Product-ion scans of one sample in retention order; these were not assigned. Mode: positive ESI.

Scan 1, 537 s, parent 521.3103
mass=75.0279;height=8 mass=81.0702;height=6 mass=83.0831;height=7 mass=123.0780;height=7 mass=140.0427;height=6 mass=168.0774;height=6 mass=184.0654;height=7 mass=188.9063;height=6 mass=231.7926;height=6 mass=265.0145;height=6 mass=266.0219;height=6 mass=267.0000;height=11 mass=277.1458;height=7 mass=283.0247;height=6 mass=299.0567;height=11 mass=300.0606;height=5 mass=302.0595;height=6 mass=393.3281;height=8 mass=461.3513;height=6 mass=492.3896;height=6 mass=519.3069;height=8 mass=521.3096;height=100

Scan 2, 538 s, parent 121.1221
mass=79.0546;height=63 mass=79.0753;height=100 mass=82.9391;height=69 mass=97.0068;height=98 mass=98.9426;height=39 mass=103.9552;height=71 mass=105.9592;height=57 mass=106.0618;height=31 mass=106.1076;height=55 mass=107.0129;height=84 mass=115.9625;height=49

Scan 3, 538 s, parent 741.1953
mass=118.0860;height=25 mass=149.0431;height=23 mass=167.0528;height=23 mass=190.9053;height=18 mass=207.0353;height=21 mass=225.0447;height=21 mass=239.0918;height=41 mass=281.0547;height=26 mass=295.1171;height=25 mass=299.0649;height=100 mass=301.0576;height=35 mass=303.0251;height=27 mass=343.0226;height=25 mass=355.0795;height=29 mass=359.0300;height=47 mass=360.0317;height=27 mass=415.0375;height=26 mass=429.0830;height=39 mass=503.1218;height=23 mass=551.5193;height=24 mass=565.5123;height=47 mass=566.5247;height=47

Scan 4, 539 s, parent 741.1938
mass=91.0573;height=29 mass=149.0445;height=36 mass=167.0548;height=40 mass=207.0331;height=21 mass=225.0444;height=39 mass=239.0995;height=15 mass=265.0169;height=15 mass=266.9994;height=19 mass=281.0516;height=20 mass=285.0069;height=13 mass=299.0609;height=100 mass=301.0634;height=38 mass=326.9609;height=13 mass=344.9780;height=23 mass=355.0739;height=28 mass=357.0703;height=13 mass=359.0276;height=41 mass=415.0435;height=16 mass=429.0906;height=34 mass=431.0944;height=19 mass=503.1078;height=14 mass=551.5078;height=21

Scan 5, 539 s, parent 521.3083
mass=97.0646;height=4 mass=117.0664;height=5 mass=149.0526;height=5 mass=181.0555;height=4 mass=190.9035;height=7 mass=193.1194;height=6 mass=207.0413;height=6 mass=214.8868;height=4 mass=224.0586;height=4 mass=225.0446;height=7 mass=249.9923;height=4 mass=267.0760;height=4 mass=281.0581;height=9 mass=299.0639;height=23 mass=300.0637;height=5 mass=302.0455;height=4 mass=317.0707;height=4 mass=388.1674;height=4 mass=485.3714;height=4 mass=495.8292;height=5 mass=504.2158;height=4 mass=521.3116;height=100

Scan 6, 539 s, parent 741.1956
mass=91.0565;height=7 mass=147.0634;height=11 mass=149.0456;height=20 mass=167.0564;height=31 mass=221.0868;height=7 mass=225.0441;height=29 mass=239.0970;height=33 mass=267.0020;height=9 mass=281.0511;height=16 mass=283.0305;height=7 mass=299.0634;height=100 mass=300.0617;height=27 mass=301.0597;height=12 mass=344.9749;height=10 mass=355.0682;height=13 mass=359.0281;height=25 mass=360.0285;height=8 mass=415.0407;height=20 mass=416.0372;height=7 mass=429.0909;height=28 mass=430.0902;height=9 mass=503.1087;height=17

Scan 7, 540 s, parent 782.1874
mass=163.9740;height=9 mass=223.0620;height=16 mass=225.0409;height=17 mass=225.0617;height=13 mass=227.0424;height=9 mass=267.0024;height=12 mass=283.0400;height=12 mass=287.0090;height=21 mass=299.0716;height=23 mass=300.0617;height=9 mass=301.0581;height=16 mass=356.0745;height=9 mass=359.0322;height=12 mass=360.0233;height=12 mass=371.1020;height=19 mass=372.1024;height=21 mass=373.0988;height=23 mass=447.1276;height=9 mass=693.9931;height=78 mass=694.9877;height=35 mass=737.0483;height=16 mass=782.1892;height=100

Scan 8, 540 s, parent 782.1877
mass=91.0569;height=15 mass=149.0453;height=14 mass=207.0343;height=22 mass=223.0642;height=18 mass=225.0407;height=41 mass=281.0506;height=16 mass=287.0089;height=26 mass=297.9312;height=12 mass=299.0617;height=34 mass=300.0693;height=18 mass=301.0568;height=15 mass=355.0612;height=20 mass=356.0736;height=22 mass=357.0654;height=14 mass=361.0297;height=17 mass=371.1021;height=23 mass=373.1037;height=18 mass=374.1022;height=19 mass=447.1176;height=18 mass=693.9893;height=37 mass=736.0436;height=15 mass=782.1873;height=100

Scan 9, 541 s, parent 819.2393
mass=167.0554;height=86 mass=209.0134;height=27 mass=223.0647;height=78 mass=225.0429;height=32 mass=239.0979;height=37 mass=265.0207;height=36 mass=267.0015;height=56 mass=268.9815;height=52 mass=281.0502;height=25 mass=282.0473;height=28 mass=283.0311;height=28 mass=285.0123;height=87 mass=287.0074;height=33 mass=297.0840;height=30 mass=299.0619;height=57 mass=300.0671;height=26 mass=355.0672;height=100 mass=359.0334;height=51 mass=371.1024;height=86 mass=429.0982;height=27 mass=430.0916;height=40 mass=503.1065;height=39

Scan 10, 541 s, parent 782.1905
mass=149.0470;height=15 mass=225.0463;height=23 mass=250.9803;height=11 mass=268.9967;height=11 mass=285.0158;height=12 mass=286.0102;height=18 mass=287.0116;height=15 mass=299.0652;height=18 mass=300.0594;height=16 mass=301.0616;height=15 mass=355.0690;height=11 mass=356.0718;height=11 mass=357.0701;height=26 mass=361.0260;height=13 mass=371.1008;height=18 mass=372.1055;height=15 mass=373.0913;height=17 mass=374.1016;height=19 mass=431.0854;height=14 mass=693.9974;height=36 mass=694.9867;height=14 mass=782.1898;height=100

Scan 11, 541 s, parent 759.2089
mass=147.0644;height=21 mass=149.0448;height=56 mass=167.0563;height=29 mass=195.0024;height=34 mass=207.0274;height=18 mass=225.0437;height=49 mass=239.0956;height=34 mass=267.0013;height=28 mass=281.0538;height=26 mass=285.0151;height=30 mass=297.0911;height=24 mass=299.0636;height=100 mass=300.0644;height=20 mass=301.0604;height=22 mass=345.9774;height=23 mass=355.0698;height=23 mass=357.0719;height=19 mass=359.0250;height=34 mass=371.0974;height=23 mass=429.0894;height=30 mass=445.1273;height=21 mass=503.1094;height=54

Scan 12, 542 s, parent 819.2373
mass=149.0454;height=24 mass=167.0552;height=18 mass=207.0322;height=24 mass=223.0686;height=70 mass=225.0452;height=59 mass=239.0968;height=18 mass=281.0505;height=25 mass=285.0121;height=24 mass=286.0042;height=21 mass=297.0866;height=33 mass=299.0629;height=100 mass=355.0718;height=98 mass=356.0752;height=29 mass=359.0365;height=56 mass=360.0325;height=22 mass=371.1032;height=69 mass=372.1010;height=35 mass=429.0878;height=44 mass=430.0907;height=29 mass=445.1255;height=32 mass=503.1049;height=27 mass=504.1065;height=19

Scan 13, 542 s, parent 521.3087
mass=80.9477;height=6 mass=96.0873;height=7 mass=133.9780;height=9 mass=168.0398;height=6 mass=174.1302;height=7 mass=190.9013;height=6 mass=207.0351;height=12 mass=223.0627;height=10 mass=225.0412;height=16 mass=227.0244;height=7 mass=267.0158;height=8 mass=281.0478;height=10 mass=287.0228;height=6 mass=294.1116;height=11 mass=299.0602;height=35 mass=300.0583;height=18 mass=301.0629;height=9 mass=347.9605;height=6 mass=351.0859;height=6 mass=366.1671;height=7 mass=519.2507;height=9 mass=521.3094;height=100

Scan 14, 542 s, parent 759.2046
mass=149.0464;height=10 mass=167.0576;height=25 mass=195.0043;height=25 mass=223.0642;height=11 mass=225.0457;height=18 mass=239.0957;height=15 mass=240.0950;height=12 mass=267.0002;height=14 mass=285.0093;height=22 mass=299.0645;height=100 mass=300.0635;height=10 mass=301.0607;height=18 mass=355.0729;height=38 mass=356.0737;height=12 mass=359.0309;height=26 mass=371.0998;height=20 mass=372.1044;height=16 mass=417.0401;height=10 mass=429.0886;height=42 mass=431.0434;height=10 mass=503.1089;height=26 mass=504.1128;height=23

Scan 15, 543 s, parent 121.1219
mass=75.9513;height=37 mass=79.0215;height=50 mass=80.9408;height=100 mass=92.9015;height=48 mass=93.9962;height=19 mass=95.0492;height=77 mass=97.0100;height=37 mass=105.0331;height=55 mass=106.0114;height=81 mass=107.0728;height=58

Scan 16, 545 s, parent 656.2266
mass=209.0184;height=11 mass=223.0487;height=10 mass=225.0412;height=10 mass=281.0539;height=18 mass=285.0089;height=13 mass=297.0834;height=15 mass=299.0266;height=8 mass=299.0645;height=22 mass=300.0644;height=11 mass=339.1029;height=8 mass=355.0731;height=96 mass=356.0730;height=16 mass=357.0438;height=9 mass=357.0741;height=9 mass=358.0708;height=11 mass=371.1047;height=49 mass=372.0998;height=17 mass=373.0837;height=12 mass=445.1271;height=8 mass=653.3853;height=100 mass=654.3328;height=8 mass=654.3945;height=65

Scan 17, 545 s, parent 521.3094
mass=91.0531;height=5 mass=124.0772;height=6 mass=149.0428;height=5 mass=171.0151;height=8 mass=190.9016;height=13 mass=191.8975;height=5 mass=200.0174;height=6 mass=207.0327;height=7 mass=209.0162;height=8 mass=222.1202;height=5 mass=223.0670;height=11 mass=225.0430;height=14 mass=243.8234;height=5 mass=292.8409;height=5 mass=299.0657;height=32 mass=300.0732;height=5 mass=325.9938;height=5 mass=416.0509;height=5 mass=457.7502;height=5 mass=458.1509;height=6 mass=519.2365;height=6 mass=521.3071;height=100

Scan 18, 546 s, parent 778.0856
mass=175.9893;height=4 mass=181.9909;height=5 mass=194.9979;height=4 mass=225.9317;height=7 mass=236.9646;height=5 mass=241.9483;height=5 mass=242.9242;height=5 mass=243.9439;height=10 mass=281.0490;height=4 mass=317.9310;height=5 mass=355.0710;height=7 mass=357.9536;height=4 mass=371.1018;height=4 mass=409.9488;height=4 mass=429.9522;height=10 mass=449.9554;height=7 mass=541.9650;height=7 mass=579.9868;height=4 mass=693.8889;height=4 mass=693.9902;height=100 mass=694.9956;height=17 mass=736.0395;height=15

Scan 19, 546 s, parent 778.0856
mass=165.0898;height=3 mass=223.0595;height=3 mass=225.9313;height=5 mass=243.9428;height=4 mass=299.0613;height=6 mass=315.9473;height=4 mass=317.9412;height=3 mass=337.9454;height=4 mass=355.0713;height=3 mass=371.0990;height=4 mass=449.9584;height=3 mass=521.9587;height=3 mass=541.9759;height=4 mass=561.9743;height=5 mass=603.5453;height=4 mass=605.5486;height=5 mass=693.9193;height=3 mass=693.9925;height=100 mass=694.9959;height=21 mass=736.0353;height=30 mass=737.0272;height=5 mass=774.5424;height=5

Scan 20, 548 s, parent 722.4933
mass=123.0415;height=11 mass=137.1351;height=10 mass=251.0470;height=21 mass=327.0778;height=81 mass=328.0872;height=16 mass=383.1460;height=33 mass=439.2009;height=85 mass=440.2087;height=29 mass=495.2624;height=81 mass=496.2733;height=43 mass=551.3275;height=22 mass=551.5032;height=18 mass=552.3459;height=11 mass=552.5039;height=20 mass=607.3908;height=67 mass=608.3944;height=19 mass=616.1987;height=9 mass=663.4597;height=100 mass=664.4560;height=79 mass=665.4435;height=9 mass=685.4419;height=24 mass=686.4421;height=19

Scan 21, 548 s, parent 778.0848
mass=182.9701;height=2 mass=208.9259;height=2 mass=223.9320;height=3 mass=225.9343;height=3 mass=228.9112;height=3 mass=236.9658;height=2 mass=243.9402;height=3 mass=245.9349;height=3 mass=297.9267;height=4 mass=317.9433;height=2 mass=429.9435;height=3 mass=449.9567;height=2 mass=521.9669;height=2 mass=541.9726;height=5 mass=561.9667;height=6 mass=693.9922;height=100 mass=695.0032;height=13 mass=695.9916;height=2 mass=736.0371;height=16 mass=737.0465;height=4

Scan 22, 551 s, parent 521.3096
mass=115.9638;height=4 mass=123.1125;height=4 mass=125.0596;height=8 mass=167.0573;height=7 mass=172.0145;height=6 mass=179.0893;height=4 mass=184.1167;height=5 mass=190.9041;height=14 mass=191.9026;height=7 mass=208.9065;height=4 mass=214.8910;height=5 mass=223.0649;height=11 mass=225.0410;height=6 mass=239.1030;height=4 mass=256.9566;height=4 mass=299.0697;height=7 mass=301.0573;height=4 mass=325.9936;height=5 mass=326.9683;height=4 mass=452.9833;height=6 mass=457.4411;height=4 mass=521.3108;height=100

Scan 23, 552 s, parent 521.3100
mass=97.0619;height=6 mass=99.0450;height=6 mass=123.0801;height=6 mass=149.0452;height=9 mass=154.0603;height=5 mass=155.0288;height=9 mass=209.0164;height=10 mass=223.0605;height=8 mass=225.0405;height=18 mass=226.0471;height=6 mass=267.0032;height=7 mass=271.1232;height=5 mass=281.0423;height=6 mass=299.0622;height=24 mass=326.3049;height=5 mass=344.9821;height=8 mass=361.0407;height=6 mass=393.2214;height=8 mass=397.3555;height=9 mass=459.3024;height=5 mass=519.2955;height=7 mass=521.3096;height=100

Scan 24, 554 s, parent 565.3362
mass=89.0581;height=6 mass=99.0428;height=7 mass=109.1026;height=6 mass=123.0419;height=15 mass=153.0887;height=6 mass=156.0202;height=7 mass=169.0811;height=6 mass=170.0516;height=6 mass=194.1225;height=6 mass=195.1026;height=6 mass=197.0884;height=9 mass=211.0852;height=8 mass=227.1411;height=6 mass=279.2781;height=6 mass=282.2794;height=12 mass=283.2838;height=6 mass=287.8711;height=6 mass=309.3345;height=6 mass=310.3135;height=8 mass=327.3361;height=11 mass=525.2367;height=7 mass=565.3395;height=100

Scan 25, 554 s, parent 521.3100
mass=149.0428;height=8 mass=153.0515;height=5 mass=157.0869;height=7 mass=190.8772;height=6 mass=190.9048;height=7 mass=192.8952;height=6 mass=207.0282;height=6 mass=208.9103;height=10 mass=224.0675;height=11 mass=224.0909;height=4 mass=225.0431;height=9 mass=237.8944;height=5 mass=263.8878;height=5 mass=268.9736;height=5 mass=269.9719;height=6 mass=281.0547;height=12 mass=283.0315;height=7 mass=287.1050;height=7 mass=299.0632;height=19 mass=459.2382;height=5 mass=519.0917;height=5 mass=521.3093;height=100

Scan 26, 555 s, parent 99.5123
mass=83.0448;height=15 mass=84.9453;height=27 mass=88.0038;height=69 mass=97.0081;height=100

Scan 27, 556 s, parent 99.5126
mass=79.0001;height=9 mass=79.9979;height=7 mass=87.9845;height=7 mass=88.0060;height=14 mass=89.0030;height=12 mass=92.0223;height=3 mass=92.9500;height=4 mass=92.9998;height=4 mass=97.0099;height=100 mass=98.0081;height=35

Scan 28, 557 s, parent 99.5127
mass=78.9985;height=27 mass=83.9401;height=12 mass=88.0045;height=91 mass=89.0036;height=33 mass=92.9488;height=14 mass=97.0092;height=100 mass=98.0080;height=71

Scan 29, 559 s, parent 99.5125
mass=78.9984;height=18 mass=80.9415;height=8 mass=81.0606;height=7 mass=82.0665;height=17 mass=84.9889;height=10 mass=88.0038;height=9 mass=89.0010;height=8 mass=92.9505;height=5 mass=92.9995;height=7 mass=97.0094;height=100 mass=98.0073;height=27

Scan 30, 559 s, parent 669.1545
mass=167.0537;height=26 mass=207.0357;height=19 mass=223.0638;height=37 mass=224.0653;height=22 mass=225.0432;height=82 mass=226.0490;height=19 mass=227.0204;height=21 mass=245.0112;height=19 mass=267.0008;height=28 mass=281.0532;height=21 mass=282.0620;height=26 mass=285.0148;height=31 mass=286.0153;height=25 mass=299.0608;height=100 mass=300.0598;height=31 mass=301.0417;height=31 mass=355.0669;height=64 mass=356.0685;height=58 mass=371.0987;height=67 mass=372.1097;height=30 mass=430.0794;height=26 mass=667.3893;height=21

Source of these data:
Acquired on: maXis
This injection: run type: blank
Study: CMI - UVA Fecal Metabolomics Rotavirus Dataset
